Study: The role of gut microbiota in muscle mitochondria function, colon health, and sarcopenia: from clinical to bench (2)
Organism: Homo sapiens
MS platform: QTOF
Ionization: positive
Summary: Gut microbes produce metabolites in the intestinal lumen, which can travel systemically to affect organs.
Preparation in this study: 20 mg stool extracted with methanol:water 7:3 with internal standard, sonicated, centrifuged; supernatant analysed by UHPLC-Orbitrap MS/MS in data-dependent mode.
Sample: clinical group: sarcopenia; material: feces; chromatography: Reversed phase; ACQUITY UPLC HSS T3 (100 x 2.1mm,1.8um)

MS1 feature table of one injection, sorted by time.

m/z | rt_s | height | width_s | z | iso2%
959.960 | 12 | 3.2e2 | 25 | - | -
694.138 | 36 | 2.7e2 | 14 | - | -
158.964 | 37 | 3.6e2 | 25 | - | -
925.013 | 37 | 3.0e2 | 5 | - | -
959.960 | 37 | 3.2e2 | 5 | - | -
327.904 | 41 | 1.9e3 | 2 | - | -
285.893 | 41 | 1.4e3 | 2 | - | -
344.980 | 41 | 1.2e3 | 2 | - | -
455.998 | 41 | 5.8e2 | 2 | - | -
139.915 | 41 | 1.8e3 | 3 | - | -
146.172 | 41 | 1.1e3 | 2 | - | -
207.051 | 41 | 8.8e2 | 3 | - | -
189.159 | 41 | 7.5e2 | 4 | - | -
284.971 | 41 | 6.9e2 | 3 | - | -
120.966 | 41 | 3.9e2 | 2 | - | -
237.891 | 42 | 5.6e2 | 3 | - | -
382.948 | 42 | 5.4e2 | 2 | - | -
319.894 | 42 | 4.6e2 | 2 | - | -
380.925 | 42 | 4.6e2 | 3 | - | -
305.027 | 42 | 2.7e2 | 2 | - | -
496.899 | 42 | 1.7e3 | 2 | - | -
318.918 | 42 | 1.5e3 | 3 | - | -
463.012 | 42 | 1.4e3 | 3 | - | -
398.923 | 42 | 1.4e3 | 3 | - | -
572.882 | 42 | 1.3e3 | 2 | - | -
540.933 | 42 | 1.3e3 | 3 | - | -
594.876 | 42 | 1.2e3 | 2 | - | -
236.915 | 42 | 1.2e3 | 2 | - | -
654.884 | 42 | 7.8e2 | 2 | - | -
578.901 | 42 | 7.1e2 | 2 | - | -
416.894 | 42 | 7.0e2 | 2 | - | -
480.925 | 42 | 6.7e2 | 2 | - | -
430.870 | 42 | 6.5e2 | 2 | - | -
638.909 | 42 | 6.5e2 | 2 | - | -
220.941 | 42 | 6.4e2 | 2 | - | -
574.880 | 42 | 6.2e2 | 2 | - | -
670.858 | 42 | 5.5e2 | 2 | - | -
498.897 | 42 | 5.1e2 | 2 | - | -
403.003 | 42 | 4.9e2 | 2 | - | -
225.022 | 42 | 3.9e2 | 2 | - | -
